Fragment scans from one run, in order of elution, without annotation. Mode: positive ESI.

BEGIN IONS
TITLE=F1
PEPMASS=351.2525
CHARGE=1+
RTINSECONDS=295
55.0548 130
57.0342 91
63.9020 206
67.0548 389
69.0704 200
79.0547 403
81.0703 566
83.0859 114
91.0545 264
93.0702 764
95.0858 545
105.0701 480
107.0858 618
109.1014 217
117.0700 118
119.0856 590
121.1013 501
131.0856 211
133.1012 724
135.1168 725
143.0857 106
145.1009 339
147.1167 870
149.1324 379
157.1007 143
159.1167 302
161.1324 512
171.1166 215
173.1320 167
175.1480 211
185.1325 198
199.1481 135
229.0744 85
241.1949 203
259.2054 999
260.2093 131
END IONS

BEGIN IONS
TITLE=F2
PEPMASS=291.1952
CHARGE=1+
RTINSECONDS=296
55.0549 224
57.0341 237
64.0815 245
67.0548 245
69.0704 148
71.0860 263
79.0546 204
81.0704 413
83.0862 141
91.0547 141
93.0700 260
95.0494 185
95.0858 237
97.1014 152
99.0806 236
105.0700 203
107.0492 141
107.0858 262
109.0650 280
109.1013 132
117.0702 146
119.0856 239
121.1012 129
125.0960 146
131.0856 197
133.1010 164
135.0803 337
135.1169 125
145.1008 211
147.0803 171
157.1012 140
161.0958 213
193.1222 187
245.1895 251
273.1852 192
291.1949 999
END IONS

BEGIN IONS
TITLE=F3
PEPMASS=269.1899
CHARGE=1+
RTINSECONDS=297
55.0549 138
57.0706 79
69.0705 253
81.0703 45
83.0860 196
85.1017 29
95.0860 42
97.1015 159
107.0858 27
109.1014 42
123.1169 36
131.0854 29
133.0647 216
145.0646 66
147.0802 92
149.0963 29
157.0650 42
159.0804 284
161.0957 59
170.0723 26
171.0803 278
172.0842 31
173.0960 607
174.0992 64
185.0960 999
186.0995 106
187.1115 210
199.1116 480
200.1149 57
213.1272 305
214.1307 50
227.1430 95
239.1432 67
254.1664 481
255.1691 68
269.1899 291
END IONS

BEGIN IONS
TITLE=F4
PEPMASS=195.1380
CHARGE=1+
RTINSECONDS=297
55.0549 127
57.0342 71
67.0548 597
69.0705 159
71.0497 82
79.0547 379
81.0340 357
81.0703 999
83.0496 312
83.0860 87
90.9482 76
91.0546 277
93.0702 807
95.0494 88
95.0859 569
97.0651 197
105.0702 131
107.0494 64
107.0858 356
109.0651 76
109.1012 81
111.0807 92
117.0699 197
119.0858 61
121.0650 149
121.1013 120
131.0856 189
133.1012 300
135.0807 80
135.1168 470
149.0962 65
149.1324 292
159.1167 277
177.1273 215
185.0061 68
195.1379 275
END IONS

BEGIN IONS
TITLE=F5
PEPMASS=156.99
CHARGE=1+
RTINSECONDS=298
72.9377 22
74.9381 308
78.9975 46
92.9485 105
97.0079 137
106.9922 294
110.0715 29
113.9639 22
115.9642 999
125.0026 471
133.9746 240
END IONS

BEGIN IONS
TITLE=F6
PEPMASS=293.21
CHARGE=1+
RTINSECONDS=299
55.0548 43
67.0548 67
69.0703 46
71.0861 138
79.0547 47
81.0339 53
81.0704 102
83.0858 32
91.0547 36
93.0702 59
95.0495 130
95.0858 115
99.0808 74
105.0702 45
107.0857 47
109.0651 31
109.1014 51
119.0858 57
121.1009 21
123.0806 39
133.1008 48
135.0803 38
135.1163 37
137.0957 38
141.0906 34
151.1116 999
152.1148 76
159.1165 53
165.1270 44
177.1273 77
293.2104 91
END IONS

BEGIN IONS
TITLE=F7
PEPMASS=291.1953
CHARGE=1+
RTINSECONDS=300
55.0186 170
55.0549 207
57.0342 469
67.0548 407
69.0705 195
79.0547 396
81.0703 443
83.0859 216
85.0653 166
91.0545 248
93.0703 354
95.0858 289
97.1016 137
105.0701 309
107.0858 441
109.0650 827
109.1012 166
117.0698 288
119.0857 337
121.1013 208
123.0807 142
129.0698 164
131.0856 451
133.1011 218
135.0803 999
135.1167 148
143.0853 162
145.1012 342
147.0803 288
147.1167 148
149.0961 291
157.1008 172
159.1166 190
161.0960 245
273.1848 192
291.1949 719
END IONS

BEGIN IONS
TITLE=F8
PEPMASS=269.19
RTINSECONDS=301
55.0549 361
57.0705 303
69.0704 781
81.0704 452
83.0859 432
93.0702 289
95.0858 614
97.1015 500
105.0698 397
107.0858 431
109.1016 462
119.0857 373
121.1014 274
131.0853 843
133.0646 281
133.1009 421
143.0851 341
145.1010 464
147.1167 318
157.1012 420
159.0805 272
159.1168 385
171.0803 285
171.1165 435
173.0958 543
173.1319 427
185.0960 999
185.1322 594
187.1479 304
199.1115 667
199.1476 388
213.1279 432
213.1631 362
227.1790 311
254.1666 383
269.1903 525
END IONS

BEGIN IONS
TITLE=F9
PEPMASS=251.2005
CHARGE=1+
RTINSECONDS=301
55.0548 92
57.0704 57
67.0548 819
68.0580 30
69.0703 106
79.0546 136
81.0703 999
82.0736 57
83.0493 23
83.0857 75
85.0651 74
91.0577 64
93.0702 274
95.0497 24
95.0858 583
97.0651 51
105.0701 26
107.0856 224
109.1014 286
119.0854 65
121.1013 365
123.1169 214
131.0854 82
133.1009 81
135.0801 28
135.1169 278
137.1322 77
145.1009 76
149.0960 97
149.1324 113
159.1168 92
163.1118 113
177.1268 67
191.1787 95
195.1371 30
204.9284 78
END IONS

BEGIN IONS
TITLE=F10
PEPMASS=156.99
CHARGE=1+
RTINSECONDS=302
74.9381 306
78.9975 51
92.9484 109
97.0079 136
106.9922 309
110.0716 28
115.9642 999
125.0026 483
133.9746 228
END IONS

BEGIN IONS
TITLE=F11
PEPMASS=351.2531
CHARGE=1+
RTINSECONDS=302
55.0548 95
67.0547 486
69.0703 223
79.0547 404
81.0703 618
83.0859 155
91.0546 385
93.0702 903
95.0858 723
105.0700 644
107.0857 800
109.1016 310
119.0856 788
121.1013 745
131.0854 273
133.1011 998
135.1169 687
143.0861 86
145.1013 358
147.1166 999
149.1325 417
157.1010 172
159.1165 456
161.1322 634
171.1170 411
173.1323 274
175.1479 370
185.1324 298
199.1476 169
229.0744 97
241.1941 290
255.0895 156
259.2054 897
260.2080 164
267.0911 188
269.1059 312
END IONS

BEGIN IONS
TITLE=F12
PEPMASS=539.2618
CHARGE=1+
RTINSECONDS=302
67.0145 24
69.0707 27
119.0855 60
131.0845 28
159.1159 29
163.1118 44
171.1160 55
173.1314 55
175.1468 37
207.1369 54
229.1571 30
231.0985 293
257.1505 103
269.1510 36
275.0892 94
287.1613 999
288.1645 50
331.4034 25
367.1682 54
END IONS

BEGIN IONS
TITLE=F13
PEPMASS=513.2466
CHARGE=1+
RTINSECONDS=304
95.0857 85
119.0858 999
278.8651 59
END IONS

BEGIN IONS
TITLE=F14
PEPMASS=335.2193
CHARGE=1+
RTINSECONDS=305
67.0548 50
69.0705 51
81.0702 67
95.0858 106
107.0860 60
109.1014 54
112.8885 57
119.0859 55
131.0854 53
195.0987 104
317.2112 83
326.1882 48
335.2191 999
END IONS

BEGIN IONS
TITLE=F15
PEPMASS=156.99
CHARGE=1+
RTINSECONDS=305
72.9377 21
74.9381 282
78.9975 42
92.9485 94
97.0079 118
106.9922 252
115.9642 999
125.0026 418
133.9746 226
END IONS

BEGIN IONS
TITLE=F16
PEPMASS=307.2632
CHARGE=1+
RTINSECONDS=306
67.0548 177
69.0703 308
81.0704 916
83.0859 250
93.0702 322
95.0859 999
97.1015 146
105.0698 228
107.0858 551
109.1013 676
111.1169 185
119.0854 235
121.1011 688
123.1167 553
133.1013 285
135.1168 502
137.1319 349
139.1116 213
147.1167 313
149.1324 879
161.1326 338
163.1481 502
165.1275 137
173.1326 77
175.1481 343
177.1643 131
179.1431 146
187.1482 135
189.1637 215
197.1534 150
201.1644 120
215.1794 150
231.2105 194
271.2419 399
289.2514 348
307.2642 130
END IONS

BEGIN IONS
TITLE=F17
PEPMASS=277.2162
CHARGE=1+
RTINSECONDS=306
55.0185 113
55.0549 231
57.0704 121
67.0548 497
69.0704 310
71.0861 160
79.0548 552
81.0703 822
83.0860 236
91.0546 220
93.0702 999
95.0494 133
95.0858 655
97.0650 117
97.1014 116
105.0701 247
107.0858 768
109.0651 105
109.1014 427
111.0805 161
119.0858 271
121.1012 591
123.1172 148
131.0856 124
133.1010 336
135.1168 515
137.0596 677
145.1010 130
147.1167 331
149.1324 345
151.1115 110
159.1163 125
161.1325 195
163.1478 107
259.2053 107
277.2159 458
END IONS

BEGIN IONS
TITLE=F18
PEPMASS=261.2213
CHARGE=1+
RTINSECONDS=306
55.0549 103
57.0706 97
67.0548 186
69.0705 226
79.0547 189
81.0704 425
83.0859 133
91.0546 88
93.0702 396
95.0859 999
96.0894 72
105.0701 331
107.0857 505
109.1013 212
119.0856 279
121.1013 466
123.1169 93
131.0855 200
133.1012 231
135.1167 359
145.1010 278
147.1167 269
149.0957 133
149.1323 298
159.1167 218
161.1322 186
163.1120 65
163.1481 213
173.1323 177
177.1636 92
187.1481 153
191.1432 76
203.1795 84
205.1586 67
243.2104 292
261.2210 611
END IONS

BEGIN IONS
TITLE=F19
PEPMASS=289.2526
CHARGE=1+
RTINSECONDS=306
67.0549 98
69.0705 101
79.0548 47
81.0704 308
83.0860 51
93.0702 150
95.0859 326
97.1015 45
105.0702 102
107.0858 252
109.1014 276
119.0857 89
121.1013 220
123.1169 258
125.0962 52
133.1010 84
135.1169 170
137.1326 75
139.1116 49
145.1012 46
147.1164 104
149.1323 465
159.1166 67
161.1323 107
163.1480 999
164.1517 93
165.1268 51
175.1480 123
177.1634 58
187.1476 47
189.1631 71
201.1646 48
215.1791 50
231.2110 46
271.2420 109
289.2519 183
END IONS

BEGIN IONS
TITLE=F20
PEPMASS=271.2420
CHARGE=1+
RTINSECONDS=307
55.0548 54
57.0704 44
67.0549 104
69.0705 164
81.0704 309
83.0858 99
93.0702 166
95.0859 491
97.1014 51
105.0702 204
107.0858 258
109.1014 553
119.0858 241
121.1013 335
123.1170 232
131.0855 70
133.1012 227
135.1167 174
137.1326 63
145.1015 119
147.1169 261
149.1323 357
159.1167 145
161.1324 348
163.1479 353
171.1167 49
173.1324 117
175.1481 338
177.1635 108
187.1478 160
189.1635 177
201.1638 296
213.1270 29
215.1790 275
229.1949 79
271.2418 999
END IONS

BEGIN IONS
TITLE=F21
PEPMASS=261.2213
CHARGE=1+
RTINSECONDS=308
55.0549 89
57.0706 114
67.0549 124
69.0704 262
79.0545 94
81.0704 366
83.0860 121
91.0545 79
93.0702 282
95.0859 999
96.0891 140
105.0701 297
107.0858 404
109.1013 180
119.0856 290
121.1012 320
123.0805 66
131.0855 193
133.1013 197
135.1169 197
145.1010 198
147.1169 220
149.0959 140
149.1324 223
159.1167 188
161.1325 114
163.1476 103
173.1325 131
177.1277 72
187.1479 107
191.1431 74
203.1795 78
205.1582 83
243.2103 179
244.2144 66
261.2211 392
END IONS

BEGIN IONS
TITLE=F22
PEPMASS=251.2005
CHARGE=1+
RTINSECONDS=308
55.0548 53
57.0706 60
67.0548 935
69.0705 101
73.0473 33
79.0546 146
81.0704 999
82.0736 55
83.0496 33
83.0860 49
85.0650 71
93.0702 251
95.0859 703
96.0893 36
97.0650 36
105.0701 37
107.0858 240
109.1013 272
119.0858 61
121.0648 35
121.1013 380
123.1170 204
131.0854 76
133.1014 76
135.0805 50
135.1169 297
137.1324 99
145.1011 104
149.0961 112
149.1323 108
159.1164 84
163.1118 148
177.1273 57
181.1222 36
191.1794 71
251.2006 49
END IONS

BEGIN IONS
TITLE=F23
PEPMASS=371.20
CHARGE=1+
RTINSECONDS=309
57.0705 20
81.0703 22
95.0859 54
109.1014 21
123.1168 21
163.1114 22
198.1490 37
211.2056 22
221.1151 57
268.2632 999
269.2666 94
276.2329 46
294.2419 115
330.2185 21
335.2196 163
END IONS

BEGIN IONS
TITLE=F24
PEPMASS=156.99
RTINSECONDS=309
74.9380 312
78.9975 41
92.9484 110
97.0079 118
106.9922 259
110.0715 23
115.9642 999
125.0025 422
133.9745 257
END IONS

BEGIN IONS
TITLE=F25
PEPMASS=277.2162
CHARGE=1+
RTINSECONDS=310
55.0185 139
55.0549 269
67.0548 457
69.0704 290
79.0547 504
81.0704 558
83.0495 72
83.0860 214
91.0546 202
93.0703 999
95.0495 154
95.0859 538
97.1015 116
105.0701 235
107.0858 654
109.0648 80
109.1015 290
111.0807 258
119.0856 254
121.1013 511
123.1169 108
131.0854 100
133.1012 288
135.1168 488
145.1010 77
147.1167 218
149.1323 291
151.1118 71
159.1169 83
161.1326 155
163.1482 96
165.1272 88
171.1165 93
173.1322 73
185.1322 71
277.2165 285
END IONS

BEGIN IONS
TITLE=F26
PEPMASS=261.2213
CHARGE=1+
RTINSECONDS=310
55.0548 59
57.0704 65
67.0547 145
69.0704 251
79.0546 140
81.0703 279
83.0859 125
91.0544 142
93.0702 330
95.0859 999
97.0651 106
105.0700 342
107.0856 426
109.1013 171
119.0856 327
121.1013 367
123.0809 52
131.0858 215
133.1010 180
135.0806 60
135.1166 222
145.1011 302
147.1169 259
149.0961 128
149.1326 256
159.1167 251
161.1323 162
163.1478 193
173.1323 137
187.1480 156
201.1634 49
203.1788 135
205.1581 65
233.2253 50
243.2104 306
261.2208 542
END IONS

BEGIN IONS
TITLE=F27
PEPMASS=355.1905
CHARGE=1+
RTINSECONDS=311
131.0491 20
133.0648 23
135.0804 24
136.0518 91
137.0597 63
145.0649 25
147.0803 78
150.0674 32
151.0752 999
152.0785 60
163.0752 135
165.0909 171
176.0832 27
177.0908 205
178.0958 22
189.0909 46
191.1064 63
203.1066 38
217.1220 23
309.1484 27
340.1667 329
341.1699 53
END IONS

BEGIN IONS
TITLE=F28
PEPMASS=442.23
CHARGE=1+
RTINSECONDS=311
63.9586 999
159.0414 342
160.0495 107
191.8108 67
210.7557 75
323.8938 65
411.8370 61
426.2006 223
442.2279 806
END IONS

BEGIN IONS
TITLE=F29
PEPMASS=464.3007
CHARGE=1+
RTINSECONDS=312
64.0942 504
64.0971 82
147.0795 43
151.0753 999
152.0788 39
165.0914 78
177.0914 58
182.0160 35
217.1211 39
332.7086 39
340.1661 296
END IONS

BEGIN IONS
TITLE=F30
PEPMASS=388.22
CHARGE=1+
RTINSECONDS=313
136.0518 54
137.0600 27
147.0804 35
151.0753 999
152.0786 161
163.0752 65
165.0910 64
177.0909 116
178.0945 25
189.0910 34
191.1066 33
203.1063 26
340.1665 56
341.1701 27
END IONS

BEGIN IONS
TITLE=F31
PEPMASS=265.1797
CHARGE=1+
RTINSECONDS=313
55.0186 122
71.0497 83
73.0290 999
81.0703 114
93.0703 83
95.0859 94
105.0702 570
107.0858 93
111.0808 85
119.0857 590
131.0855 263
133.1012 120
135.1169 94
143.0856 185
145.1011 379
149.1329 81
157.1013 107
159.1168 513
163.1117 535
169.1012 170
170.1091 84
171.1167 673
172.1210 82
173.1324 510
175.1482 397
177.1275 71
179.1066 81
183.1168 210
185.1323 155
187.1480 460
189.1273 214
193.1587 467
196.1247 233
207.1378 430
211.1481 203
229.1586 347
END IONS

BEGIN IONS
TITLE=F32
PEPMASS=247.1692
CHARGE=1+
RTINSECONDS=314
55.0186 261
73.0290 411
81.0703 116
95.0858 107
105.0701 250
119.0858 291
131.0857 181
133.1012 110
143.0856 380
145.1012 440
147.1170 94
156.0935 100
157.1013 177
159.1169 849
160.1202 91
163.1117 144
169.1010 291
170.1087 96
171.1168 999
172.1201 111
173.0967 114
173.1325 610
175.1481 247
183.1167 293
185.1326 283
187.1480 356
189.1273 554
193.1584 97
196.1246 292
199.1483 103
201.1274 103
201.1640 99
203.1433 96
211.1482 317
229.1587 496
247.1693 244
END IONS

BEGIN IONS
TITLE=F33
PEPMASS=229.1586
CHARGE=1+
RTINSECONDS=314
55.0548 30
67.0547 26
71.0495 26
105.0701 67
119.0856 60
129.0698 37
131.0854 62
143.0854 300
144.0887 26
145.1011 144
155.0854 72
156.0933 109
157.1010 159
159.1167 101
169.1011 299
170.1088 93
171.1167 999
172.1204 116
173.0961 77
173.1324 257
174.1355 26
181.1013 51
182.1089 49
183.1167 214
185.1325 404
186.1398 179
187.1127 49
187.1480 452
188.1510 44
196.0395 42
196.1247 223
199.1479 46
201.1634 44
211.1480 342
212.1514 55
229.1586 716
END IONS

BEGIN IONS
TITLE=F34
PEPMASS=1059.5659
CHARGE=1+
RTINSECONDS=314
125.0576 33
163.1117 23
175.1480 22
193.1590 21
215.1043 147
229.1586 26
257.1511 128
269.1512 35
277.1046 95
287.1617 999
288.1650 90
361.1983 39
511.2672 131
512.2721 23
541.2777 983
542.2809 151
END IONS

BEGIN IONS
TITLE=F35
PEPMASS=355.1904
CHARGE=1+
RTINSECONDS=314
67.0549 43
79.0546 22
81.0704 60
93.0702 33
95.0860 46
96.0892 21
107.0859 34
109.1017 31
110.1047 25
121.1012 29
122.1045 21
135.0806 22
135.1170 22
136.0521 83
137.0599 67
145.0649 22
147.0804 70
150.0673 27
150.1360 21
151.0754 999
152.0783 47
163.0753 127
165.0910 157
176.0831 21
177.0910 197
189.0910 44
191.1069 64
203.1066 43
217.1226 21
262.2239 34
309.1481 25
340.1669 296
341.1700 46
END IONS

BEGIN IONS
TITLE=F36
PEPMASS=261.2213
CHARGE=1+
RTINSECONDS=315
55.0549 144
57.0708 82
67.0549 517
69.0705 202
79.0548 576
81.0704 821
83.0860 161
85.0653 97
91.0547 227
93.0703 995
95.0859 718
97.1016 80
99.0807 132
105.0702 266
107.0858 999
109.1015 373
117.0699 96
119.0858 267
121.1014 965
123.1171 110
131.0856 251
133.1012 331
135.1169 845
145.1012 305
147.1168 282
149.1325 770
159.1168 246
161.1324 298
163.1481 617
173.1324 296
175.1482 127
177.1639 166
187.1482 176
243.2108 639
244.2141 92
261.2212 756
END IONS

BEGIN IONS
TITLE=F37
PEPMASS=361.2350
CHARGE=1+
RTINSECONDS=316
343.2242 999
344.2275 143
361.2347 357
END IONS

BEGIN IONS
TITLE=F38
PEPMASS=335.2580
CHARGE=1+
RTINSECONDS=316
55.0548 122
57.0342 353
57.0706 26
67.0548 628
69.0705 202
79.0547 245
81.0704 999
83.0860 187
91.0546 132
93.0702 444
95.0859 937
97.1017 53
105.0701 155
107.0858 432
109.1014 536
117.0700 63
119.0856 203
121.1012 439
123.1169 173
131.0854 143
133.1012 196
135.1169 483
137.1324 60
145.1012 133
147.1167 208
149.1326 340
159.1165 120
161.1323 201
163.1480 127
173.1326 152
175.1486 46
177.1640 45
187.1486 107
243.2110 151
261.2210 289
335.2573 285
END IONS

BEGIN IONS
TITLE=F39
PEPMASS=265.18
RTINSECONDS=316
55.0186 113
73.0290 999
81.0704 221
85.0653 111
93.0703 130
95.0858 226
105.0702 614
107.0858 123
111.0807 95
119.0857 591
131.0854 254
133.1008 135
135.1167 136
143.0856 260
145.1013 369
147.1172 93
149.1326 100
157.1015 131
159.1168 473
163.1117 495
169.1008 179
171.1167 633
173.1324 475
175.1480 333
177.1276 110
183.1171 254
185.1321 174
186.1397 91
187.1480 389
189.1273 257
193.1586 405
196.1244 189
207.1381 347
211.1482 213
223.1116 102
229.1585 317
END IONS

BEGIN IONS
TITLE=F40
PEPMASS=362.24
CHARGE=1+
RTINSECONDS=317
64.0805 23
343.2242 999
344.2277 422
345.2307 39
362.2381 155
END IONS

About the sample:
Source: Euphorbiaceae
Mass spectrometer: Q-Exactive Plus
Preparation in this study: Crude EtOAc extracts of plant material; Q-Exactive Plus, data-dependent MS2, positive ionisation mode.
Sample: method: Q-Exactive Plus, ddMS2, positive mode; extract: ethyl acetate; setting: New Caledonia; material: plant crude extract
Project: New Caledonian Euphorbiaceae part1
Accession: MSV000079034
